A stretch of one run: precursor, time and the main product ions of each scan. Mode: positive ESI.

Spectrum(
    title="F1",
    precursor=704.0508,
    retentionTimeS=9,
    mz=[84.081, 287.861, 362.009, 388.870, 540.973, 605.904, 610.966, 612.758, 618.982, 633.797, 643.905, 644.011, 644.554, 644.989, 645.035, 645.948, 646.011, 648.402],
    int=[41, 25, 46, 18, 28, 16, 27, 26, 15, 18, 20, 999, 17, 80, 128, 32, 29, 23]
)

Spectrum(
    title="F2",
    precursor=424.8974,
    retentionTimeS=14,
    mz=[96.920, 98.911, 112.894, 114.891, 120.003, 164.935, 166.087, 190.024, 191.040, 191.080, 192.053, 198.901, 218.917, 220.929, 222.950, 232.855, 232.900, 234.896, 255.037, 285.028, 290.931, 306.992, 323.025, 358.771, 381.022, 382.032, 383.024, 390.982],
    int=[149, 122, 387, 99, 155, 291, 93, 122, 407, 202, 116, 129, 360, 122, 103, 109, 427, 152, 132, 109, 99, 126, 155, 99, 999, 122, 106, 142]
)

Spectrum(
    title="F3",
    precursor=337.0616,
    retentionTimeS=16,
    mz=[132.002, 134.020, 146.019, 155.045, 156.878, 173.031, 175.045, 177.069, 178.008, 182.041, 191.076, 203.047, 203.076, 204.024, 217.056, 217.136, 219.028, 221.088, 233.052, 234.985, 235.061, 247.066, 248.076, 249.077, 261.046, 279.056, 291.038, 337.062],
    int=[20, 8, 22, 8, 10, 7, 30, 9, 18, 15, 7, 15, 91, 139, 16, 9, 12, 13, 25, 7, 18, 37, 10, 10, 22, 68, 10, 999]
)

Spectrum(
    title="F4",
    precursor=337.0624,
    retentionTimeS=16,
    mz=[132.003, 138.051, 146.020, 156.874, 158.023, 160.034, 162.053, 164.031, 175.043, 178.008, 189.062, 203.078, 204.024, 216.888, 217.060, 219.026, 221.090, 233.050, 235.067, 239.015, 239.058, 247.066, 248.073, 261.045, 279.057, 280.060, 293.074, 337.062],
    int=[22, 10, 13, 6, 5, 15, 15, 13, 15, 21, 13, 47, 120, 6, 11, 8, 14, 26, 10, 5, 8, 22, 7, 10, 83, 12, 10, 999]
)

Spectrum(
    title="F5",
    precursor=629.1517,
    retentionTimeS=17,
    mz=[203.078, 204.026, 235.064, 279.057, 315.082, 316.087, 337.063, 338.065, 339.068, 403.003, 629.154],
    int=[19, 27, 11, 20, 131, 26, 999, 132, 22, 11, 80]
)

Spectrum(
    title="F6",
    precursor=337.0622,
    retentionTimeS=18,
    mz=[132.003, 138.052, 146.016, 153.965, 160.036, 164.031, 175.048, 177.984, 178.008, 182.043, 187.046, 197.812, 203.078, 204.024, 204.077, 205.029, 217.059, 221.052, 221.088, 233.053, 235.068, 247.062, 249.082, 261.044, 279.056, 280.057, 293.074, 337.062],
    int=[22, 33, 8, 5, 11, 9, 24, 7, 28, 10, 7, 6, 39, 147, 6, 10, 15, 6, 15, 33, 9, 17, 7, 9, 109, 13, 12, 999]
)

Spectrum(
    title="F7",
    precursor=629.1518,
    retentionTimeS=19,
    mz=[204.024, 279.057, 315.080, 316.083, 337.062, 338.065, 339.062, 629.153],
    int=[16, 16, 157, 16, 999, 121, 17, 74]
)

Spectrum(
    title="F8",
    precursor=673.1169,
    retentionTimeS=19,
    mz=[169.057, 199.985, 267.083, 315.081, 316.078, 318.090, 318.940, 331.052, 332.051, 337.063, 338.053, 372.955, 377.058, 378.999, 380.029, 381.022, 381.171, 382.037, 382.999, 396.984, 418.987, 420.979, 438.989, 454.968, 466.971, 573.055, 597.109, 673.124],
    int=[40, 38, 38, 626, 59, 38, 32, 213, 45, 776, 31, 38, 38, 28, 32, 294, 47, 101, 33, 44, 34, 31, 28, 43, 28, 33, 39, 999]
)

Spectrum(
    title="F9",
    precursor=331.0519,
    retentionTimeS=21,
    mz=[128.007, 139.049, 160.027, 173.035, 181.063, 183.046, 188.019, 195.046, 207.049, 225.025, 225.057, 231.066, 243.003, 243.069, 261.069, 269.051, 271.042, 287.051, 288.059, 296.931, 305.041, 305.068, 306.068, 322.672, 323.072, 328.159, 329.104, 331.054],
    int=[23, 27, 38, 28, 56, 25, 21, 27, 49, 38, 92, 25, 25, 59, 49, 79, 26, 102, 79, 25, 38, 107, 31, 32, 19, 20, 47, 999]
)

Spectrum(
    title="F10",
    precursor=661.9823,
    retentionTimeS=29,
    mz=[251.980, 277.146, 281.098, 315.032, 315.083, 319.052, 351.833, 359.040, 360.048, 370.055, 375.011, 396.987, 421.876, 455.990, 598.987, 622.021, 659.976],
    int=[79, 57, 82, 77, 999, 77, 79, 64, 64, 67, 50, 40, 82, 42, 94, 273, 151]
)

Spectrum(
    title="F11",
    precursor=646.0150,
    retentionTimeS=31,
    mz=[227.257, 315.077, 316.074, 317.085, 353.029, 354.036, 356.025, 361.967, 371.041, 373.968, 374.983, 429.003, 518.933, 535.476, 567.965, 583.871, 609.034, 643.883, 644.015],
    int=[72, 135, 31, 47, 335, 45, 41, 74, 53, 49, 43, 72, 80, 76, 41, 59, 31, 35, 999]
)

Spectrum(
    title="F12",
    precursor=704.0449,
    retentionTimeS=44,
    mz=[149.022, 309.166, 396.998, 484.779, 540.730, 546.060, 552.792, 558.755, 590.887, 596.354, 605.972, 619.808, 622.034, 644.013, 644.857, 645.017],
    int=[66, 71, 52, 44, 61, 44, 49, 47, 56, 56, 59, 44, 44, 999, 44, 245]
)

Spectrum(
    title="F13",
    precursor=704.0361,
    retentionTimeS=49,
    mz=[300.841, 306.850, 369.005, 422.852, 437.973, 455.996, 540.930, 550.848, 566.833, 614.026, 643.892, 643.939, 644.010, 645.002, 646.015, 655.826, 686.787],
    int=[71, 57, 86, 57, 91, 94, 57, 77, 134, 71, 74, 103, 999, 217, 191, 91, 83]
)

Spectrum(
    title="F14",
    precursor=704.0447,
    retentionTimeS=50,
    mz=[134.997, 386.908, 412.923, 412.953, 455.169, 484.846, 588.723, 625.863, 644.012, 644.894, 645.043, 646.001, 659.849],
    int=[56, 38, 36, 43, 142, 85, 79, 59, 999, 65, 115, 47, 59]
)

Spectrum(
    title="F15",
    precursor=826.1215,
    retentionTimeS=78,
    mz=[171.967, 188.072, 205.097, 206.115, 227.075, 247.932, 309.928, 351.956, 533.929, 577.620, 581.600, 584.985, 622.032, 623.037, 632.788, 708.890, 735.744, 748.254, 798.920],
    int=[80, 518, 166, 113, 53, 80, 58, 69, 108, 53, 113, 58, 999, 64, 55, 83, 116, 77, 69]
)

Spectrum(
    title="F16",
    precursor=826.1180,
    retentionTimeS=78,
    mz=[135.001, 188.067, 189.071, 205.100, 221.065, 249.057, 250.068, 252.929, 364.881, 368.863, 391.011, 572.901, 578.971, 592.995, 621.100, 622.034, 622.155, 623.026, 644.006, 645.033, 647.924, 678.767, 682.895, 693.150, 722.145, 742.629],
    int=[61, 228, 86, 843, 68, 102, 56, 43, 43, 41, 77, 45, 56, 50, 79, 999, 45, 387, 61, 45, 38, 72, 61, 47, 47, 43]
)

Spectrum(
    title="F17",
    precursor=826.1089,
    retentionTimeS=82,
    mz=[146.059, 205.100, 206.121, 208.061, 249.060, 249.970, 267.943, 332.903, 352.941, 418.992, 435.823, 455.988, 542.911, 547.709, 622.029, 622.095, 623.039, 624.049, 694.928, 701.088, 765.930],
    int=[57, 260, 39, 28, 27, 23, 41, 28, 28, 28, 22, 50, 38, 21, 999, 38, 124, 28, 21, 26, 30]
)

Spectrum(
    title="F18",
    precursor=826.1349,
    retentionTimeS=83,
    mz=[188.068, 189.076, 190.076, 203.055, 205.097, 207.113, 241.945, 249.063, 373.963, 458.975, 477.977, 487.000, 521.982, 539.996, 541.030, 576.493, 580.956, 620.970, 621.757, 622.032, 623.036, 625.000, 643.406, 656.843, 682.934, 714.952, 721.997, 762.619],
    int=[161, 64, 64, 45, 435, 71, 66, 157, 62, 47, 71, 51, 58, 56, 54, 66, 41, 73, 105, 999, 195, 60, 82, 43, 49, 54, 67, 43]
)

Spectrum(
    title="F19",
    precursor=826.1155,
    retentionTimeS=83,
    mz=[135.003, 146.058, 188.074, 205.097, 206.104, 227.977, 249.061, 250.072, 332.002, 477.975, 501.851, 540.005, 540.895, 611.030, 619.806, 621.028, 621.786, 622.030, 623.039, 623.242, 624.053, 626.123, 656.886, 721.998, 751.004, 773.968, 818.352, 824.595],
    int=[33, 38, 144, 479, 75, 29, 24, 31, 26, 24, 31, 107, 26, 31, 35, 35, 27, 999, 129, 24, 28, 22, 24, 37, 33, 23, 38, 28]
)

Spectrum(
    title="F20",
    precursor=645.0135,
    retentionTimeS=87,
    mz=[440.976, 533.881, 537.040, 596.429, 645.012],
    int=[247, 305, 411, 341, 999]
)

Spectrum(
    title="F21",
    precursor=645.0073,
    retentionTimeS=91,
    mz=[249.005, 460.946, 512.826, 523.001, 637.749, 645.013],
    int=[367, 291, 240, 316, 278, 999]
)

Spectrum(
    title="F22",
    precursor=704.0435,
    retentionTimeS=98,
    mz=[175.040, 190.985, 338.912, 481.308, 485.154, 550.894, 554.845, 560.854, 582.010, 594.888, 598.963, 602.711, 643.919, 644.008, 644.916, 645.017, 648.264],
    int=[67, 89, 74, 113, 57, 44, 44, 59, 69, 47, 74, 52, 74, 999, 54, 249, 81]
)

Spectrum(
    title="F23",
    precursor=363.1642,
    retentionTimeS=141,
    mz=[88.043, 182.927, 245.108, 270.912, 298.942, 302.892, 305.159, 316.952, 361.237, 363.161],
    int=[104, 87, 98, 50, 76, 87, 151, 56, 73, 999]
)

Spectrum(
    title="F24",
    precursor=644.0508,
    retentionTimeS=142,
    mz=[145.046, 286.084, 428.820, 437.945, 461.769, 470.858, 477.009, 530.968, 534.728, 559.749, 569.279, 602.013, 618.002, 625.217],
    int=[563, 999, 435, 410, 743, 538, 871, 435, 769, 640, 538, 640, 614, 640]
)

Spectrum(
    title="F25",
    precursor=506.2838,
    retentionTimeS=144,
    mz=[129.064, 129.104, 129.956, 159.092, 175.120, 201.117, 288.207, 295.181, 401.287, 404.311, 407.245, 431.749, 444.997, 445.232, 449.913, 450.200, 459.917, 487.987, 488.249, 488.318, 488.591, 489.325, 489.938, 501.492, 501.778, 502.012, 502.278, 506.281],
    int=[53, 159, 67, 149, 72, 55, 108, 57, 74, 69, 81, 57, 62, 67, 128, 53, 64, 60, 131, 128, 114, 85, 57, 61, 230, 62, 57, 999]
)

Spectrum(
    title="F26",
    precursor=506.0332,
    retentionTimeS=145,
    mz=[110.072, 117.058, 129.101, 130.052, 158.089, 159.092, 175.075, 215.133, 238.948, 239.119, 253.164, 276.957, 320.909, 339.121, 347.165, 363.184, 376.858, 385.150, 401.299, 406.896, 459.247, 472.759, 473.247, 488.321, 488.928, 489.134, 501.999, 506.032],
    int=[394, 167, 592, 162, 162, 999, 162, 215, 180, 180, 206, 162, 189, 171, 175, 158, 189, 158, 289, 175, 368, 298, 302, 627, 175, 202, 167, 955]
)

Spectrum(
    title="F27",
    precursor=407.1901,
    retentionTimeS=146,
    mz=[86.099, 156.109, 159.089, 171.076, 173.127, 175.122, 178.052, 195.089, 201.143, 224.094, 250.918, 271.999, 288.208, 288.935, 339.136, 349.187, 358.817, 399.225, 400.794, 401.264, 401.302, 401.422, 403.297, 405.258, 407.189],
    int=[191, 159, 100, 79, 59, 112, 62, 91, 97, 109, 76, 53, 129, 50, 91, 97, 53, 176, 103, 106, 103, 150, 82, 91, 999]
)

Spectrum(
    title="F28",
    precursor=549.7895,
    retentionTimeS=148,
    mz=[110.072, 130.165, 140.082, 159.093, 165.083, 169.074, 170.063, 252.130, 278.142, 283.106, 288.135, 288.199, 296.151, 297.160, 306.117, 308.120, 325.148, 351.176, 354.156, 378.113, 406.904, 418.959, 480.889, 498.187, 541.288, 546.827, 547.670, 549.787],
    int=[360, 55, 42, 57, 33, 38, 36, 31, 49, 36, 45, 37, 68, 44, 30, 32, 37, 31, 43, 35, 57, 35, 39, 50, 92, 52, 37, 999]
)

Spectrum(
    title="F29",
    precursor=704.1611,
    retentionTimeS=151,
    mz=[121.028, 168.062, 186.085, 204.088, 214.068, 228.140, 275.098, 292.103, 301.164, 400.265, 403.323, 420.134, 446.980, 475.943, 488.933, 491.265, 499.948, 513.302, 519.774, 608.336, 639.937, 642.972, 644.011, 645.034, 645.132, 646.013, 683.222, 691.153],
    int=[87, 111, 158, 257, 106, 71, 90, 71, 92, 76, 68, 99, 85, 80, 71, 113, 118, 80, 125, 94, 68, 97, 999, 137, 87, 102, 90, 78]
)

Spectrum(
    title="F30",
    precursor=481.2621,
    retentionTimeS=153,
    mz=[83.023, 196.094, 206.929, 211.039, 246.303, 294.924, 362.955, 376.079, 395.056, 399.947, 403.224, 403.872, 418.965, 420.983, 479.109, 481.263],
    int=[28, 57, 32, 40, 35, 45, 103, 35, 52, 63, 52, 35, 26, 37, 48, 999]
)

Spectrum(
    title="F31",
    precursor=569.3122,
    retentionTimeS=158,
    mz=[224.937, 232.988, 277.119, 282.054, 313.907, 390.796, 456.957, 499.886, 539.263, 546.716, 560.551, 569.313],
    int=[37, 30, 30, 59, 28, 42, 27, 43, 40, 36, 33, 999]
)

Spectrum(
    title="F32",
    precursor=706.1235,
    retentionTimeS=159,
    mz=[167.029, 169.134, 195.117, 201.129, 232.987, 250.045, 268.127, 272.997, 274.089, 289.906, 295.138, 321.062, 342.948, 361.035, 530.777, 566.857, 594.286, 636.933, 637.672, 643.923, 644.007, 644.874, 645.021, 646.018, 648.737, 693.386, 703.383, 703.908],
    int=[61, 112, 74, 78, 91, 49, 85, 76, 57, 61, 61, 74, 61, 59, 49, 72, 61, 68, 68, 74, 999, 61, 49, 140, 91, 51, 55, 68]
)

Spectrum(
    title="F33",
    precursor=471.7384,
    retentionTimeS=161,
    mz=[86.096, 132.105, 175.032, 190.098, 246.186, 280.992, 316.029, 324.134, 341.140, 349.158, 350.677, 351.163, 354.144, 359.047, 368.824, 370.868, 372.913, 387.039, 397.185, 398.797, 406.175, 412.914, 415.891, 436.536, 449.057, 450.008, 453.174, 470.163],
    int=[305, 999, 158, 271, 243, 169, 169, 186, 186, 260, 282, 181, 226, 124, 135, 107, 429, 169, 310, 158, 260, 158, 248, 203, 141, 130, 130, 186]
)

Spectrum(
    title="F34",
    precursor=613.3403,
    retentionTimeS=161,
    mz=[104.054, 216.925, 274.940, 275.992, 288.926, 390.178, 426.069, 475.015, 493.752, 512.746, 550.341, 554.455, 554.808, 610.036, 613.337],
    int=[44, 80, 64, 72, 64, 42, 36, 58, 36, 32, 58, 62, 38, 34, 999]
)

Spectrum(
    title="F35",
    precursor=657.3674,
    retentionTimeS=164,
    mz=[173.076, 308.860, 368.117, 376.872, 378.804, 400.922, 450.849, 462.881, 476.730, 487.998, 502.970, 511.955, 521.943, 526.830, 535.732, 560.967, 562.916, 563.091, 565.764, 570.689, 575.270, 584.962, 586.854, 612.999, 616.832, 622.994, 655.235, 657.366],
    int=[98, 112, 83, 101, 86, 72, 112, 127, 63, 55, 58, 66, 81, 75, 75, 86, 63, 69, 52, 72, 92, 83, 72, 63, 83, 69, 89, 999]
)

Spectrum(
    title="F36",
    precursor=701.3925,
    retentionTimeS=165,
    mz=[80.947, 189.983, 247.977, 325.852, 353.208, 440.795, 460.197, 475.098, 490.928, 516.998, 542.040, 562.912, 567.941, 580.824, 580.895, 608.948, 638.323, 639.234, 642.630, 643.946, 644.017, 645.006, 646.028, 695.104, 699.274, 701.390],
    int=[93, 95, 56, 67, 39, 62, 50, 30, 69, 58, 54, 65, 37, 37, 37, 39, 41, 49, 39, 39, 999, 86, 105, 71, 62, 616]
)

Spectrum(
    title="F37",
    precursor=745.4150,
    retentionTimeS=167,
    mz=[106.954, 180.897, 210.926, 298.677, 328.788, 335.905, 404.726, 444.078, 468.077, 484.808, 520.904, 524.952, 541.920, 542.915, 562.693, 582.864, 606.036, 610.771, 627.824, 627.951, 639.019, 641.796, 644.013, 658.684, 681.438, 687.321, 694.780, 745.413],
    int=[107, 83, 110, 98, 62, 59, 68, 178, 59, 59, 113, 65, 53, 83, 71, 83, 119, 127, 56, 107, 130, 74, 92, 62, 56, 110, 113, 999]
)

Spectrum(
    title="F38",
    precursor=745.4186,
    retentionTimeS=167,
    mz=[116.070, 125.071, 132.987, 135.004, 181.048, 224.056, 300.841, 364.892, 405.717, 438.870, 462.964, 481.141, 553.296, 566.976, 571.675, 579.788, 627.915, 644.007, 651.824, 663.969, 673.030, 684.903, 688.050, 690.073, 698.061, 699.900, 705.969, 745.415],
    int=[147, 105, 132, 102, 81, 75, 99, 81, 69, 84, 78, 75, 81, 102, 114, 75, 123, 78, 75, 90, 96, 84, 87, 81, 99, 87, 123, 999]
)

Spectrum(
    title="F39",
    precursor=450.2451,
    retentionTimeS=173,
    mz=[89.060, 107.071, 133.090, 236.129, 255.213, 263.808, 268.981, 275.169, 285.228, 294.049, 356.390, 367.014, 368.064, 375.213, 394.009, 446.140, 450.244],
    int=[83, 80, 137, 71, 100, 68, 77, 51, 51, 91, 100, 85, 68, 148, 83, 48, 999]
)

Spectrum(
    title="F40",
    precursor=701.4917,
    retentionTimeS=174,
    mz=[132.989, 315.082, 327.131, 329.013, 344.248, 355.090, 441.936, 451.856, 534.866, 540.758, 552.871, 572.912, 582.740, 583.830, 583.994, 600.772, 602.040, 619.923, 625.975, 644.011, 645.014, 670.670, 672.713, 675.319, 701.497],
    int=[83, 62, 86, 130, 62, 81, 91, 44, 52, 42, 104, 68, 47, 88, 49, 101, 60, 65, 96, 999, 177, 49, 81, 60, 341]
)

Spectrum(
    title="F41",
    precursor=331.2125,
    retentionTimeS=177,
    mz=[86.016, 159.115, 164.920, 171.117, 172.978, 194.932, 198.087, 213.115, 215.001, 229.099, 230.111, 238.086, 241.099, 243.098, 255.113, 269.143, 272.214, 283.108, 291.002, 291.136, 293.016, 298.050, 301.129, 308.218, 309.955, 311.195, 313.113, 331.210],
    int=[88, 63, 80, 65, 60, 63, 95, 65, 90, 75, 78, 65, 255, 85, 153, 73, 60, 85, 80, 83, 88, 100, 78, 75, 68, 78, 70, 999]
)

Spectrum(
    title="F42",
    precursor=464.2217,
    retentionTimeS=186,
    mz=[89.060, 119.087, 180.098, 187.004, 211.120, 213.152, 253.092, 253.188, 258.980, 262.926, 269.124, 271.203, 272.885, 281.054, 283.140, 288.150, 289.178, 289.208, 293.126, 297.123, 340.851, 345.159, 362.162, 395.091, 405.178, 447.244, 448.206, 464.218],
    int=[110, 93, 70, 70, 63, 88, 70, 93, 70, 110, 70, 160, 93, 113, 120, 65, 125, 85, 88, 120, 83, 75, 73, 153, 178, 195, 80, 999]
)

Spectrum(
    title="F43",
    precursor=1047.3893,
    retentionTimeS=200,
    mz=[109.027, 121.030, 126.055, 161.096, 171.081, 186.078, 189.086, 197.045, 204.091, 217.082, 274.055, 274.092, 292.101, 294.126, 366.148, 417.153, 417.178, 532.193, 585.221, 690.299, 818.891, 941.725, 947.005, 987.366, 997.708, 1030.919, 1038.499],
    int=[82, 82, 111, 179, 76, 464, 166, 213, 395, 313, 81, 999, 391, 77, 102, 81, 95, 82, 130, 93, 76, 92, 74, 74, 87, 81, 74]
)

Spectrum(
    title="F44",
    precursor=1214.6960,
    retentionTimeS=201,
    mz=[197.046, 204.087, 256.080, 274.091, 275.096, 288.119, 292.104, 303.171, 316.113, 1070.416, 1100.015, 1131.661, 1186.166, 1198.260, 1202.319, 1203.035, 1210.372, 1212.076, 1212.864, 1214.697],
    int=[152, 181, 113, 999, 337, 182, 342, 97, 110, 102, 110, 126, 100, 123, 134, 110, 137, 144, 168, 287]
)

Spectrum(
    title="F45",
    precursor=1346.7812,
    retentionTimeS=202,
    mz=[204.087, 274.091, 292.099, 644.009, 1143.543, 1170.013, 1190.362, 1196.370, 1268.535, 1280.758, 1281.916, 1282.077, 1289.803, 1297.705, 1297.805, 1299.658, 1304.961, 1308.375, 1315.440, 1315.716, 1336.587, 1340.696, 1341.159, 1344.016, 1344.772, 1346.776],
    int=[178, 999, 396, 191, 172, 172, 185, 214, 188, 198, 204, 185, 159, 350, 198, 195, 182, 208, 405, 178, 415, 240, 162, 198, 159, 457]
)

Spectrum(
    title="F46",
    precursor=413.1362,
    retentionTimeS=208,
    mz=[142.940, 144.935, 189.085, 212.074, 215.178, 256.864, 265.207, 274.070, 317.167, 326.168, 354.914, 369.009, 374.446, 384.966, 399.333, 411.226, 411.267],
    int=[999, 93, 43, 86, 58, 53, 136, 86, 86, 106, 71, 63, 106, 96, 98, 91, 58]
)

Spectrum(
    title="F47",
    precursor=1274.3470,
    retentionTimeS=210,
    mz=[230.117, 631.566, 795.202, 971.794, 1034.518, 1118.276, 1122.358, 1147.890, 1150.164, 1159.586, 1192.049, 1195.156, 1239.401, 1244.938, 1254.055, 1254.790, 1255.560, 1256.438, 1257.056, 1264.352, 1267.478, 1271.151, 1271.558, 1274.339],
    int=[87, 89, 86, 81, 78, 83, 154, 105, 105, 70, 175, 78, 102, 132, 80, 78, 122, 70, 110, 102, 186, 76, 105, 999]
)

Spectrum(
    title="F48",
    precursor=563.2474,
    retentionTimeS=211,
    mz=[115.053, 135.117, 203.107, 217.031, 217.089, 255.003, 275.159, 288.999, 291.957, 293.888, 295.100, 300.913, 321.138, 369.210, 387.213, 388.222, 390.210, 415.139, 458.932, 460.831, 464.952, 474.920, 485.041, 489.059, 493.113, 544.034, 561.234, 563.254],
    int=[106, 73, 56, 85, 87, 60, 82, 60, 94, 85, 58, 60, 56, 65, 999, 126, 109, 68, 73, 73, 58, 65, 65, 77, 68, 85, 65, 520]
)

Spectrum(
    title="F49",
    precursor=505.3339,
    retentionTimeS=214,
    mz=[115.957, 175.034, 192.103, 201.162, 217.015, 223.955, 230.898, 269.021, 278.997, 318.971, 324.014, 346.156, 376.991, 393.938, 417.922, 427.152, 427.199, 431.248, 433.934, 444.144, 466.295, 495.226, 505.333],
    int=[98, 89, 77, 166, 62, 62, 95, 74, 62, 74, 53, 68, 95, 62, 68, 68, 62, 136, 127, 53, 119, 65, 999]
)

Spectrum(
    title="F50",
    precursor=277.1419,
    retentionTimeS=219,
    mz=[99.989, 133.100, 177.910, 212.870, 213.111, 256.976, 261.910, 275.276, 277.143],
    int=[50, 75, 33, 36, 60, 63, 41, 365, 999]
)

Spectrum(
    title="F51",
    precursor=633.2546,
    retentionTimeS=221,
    mz=[186.996, 225.103, 299.102, 299.142, 300.146, 301.125, 302.936, 305.122, 309.122, 315.135, 325.120, 327.135, 351.129, 367.215, 384.143, 393.185, 399.158, 427.147, 427.196, 429.159, 430.160, 444.275, 459.332, 467.233, 479.966, 485.022, 551.210, 633.257],
    int=[93, 63, 69, 999, 213, 67, 67, 69, 79, 77, 63, 100, 63, 75, 81, 71, 81, 83, 91, 154, 63, 63, 81, 73, 67, 99, 65, 914]
)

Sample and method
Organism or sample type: Homo sapiens
Acquired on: maXis
Preparation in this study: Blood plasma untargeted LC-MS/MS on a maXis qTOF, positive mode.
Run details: time: 360 min after dosing; clinical group: before antibiotics; treatment: probe drugs (omeprazole, dextromethorphan, caffeine, midazolam); material: blood plasma; method: LC-MS/MS positive mode maXis
Title: INN - Drug Metabolism Blood
Repository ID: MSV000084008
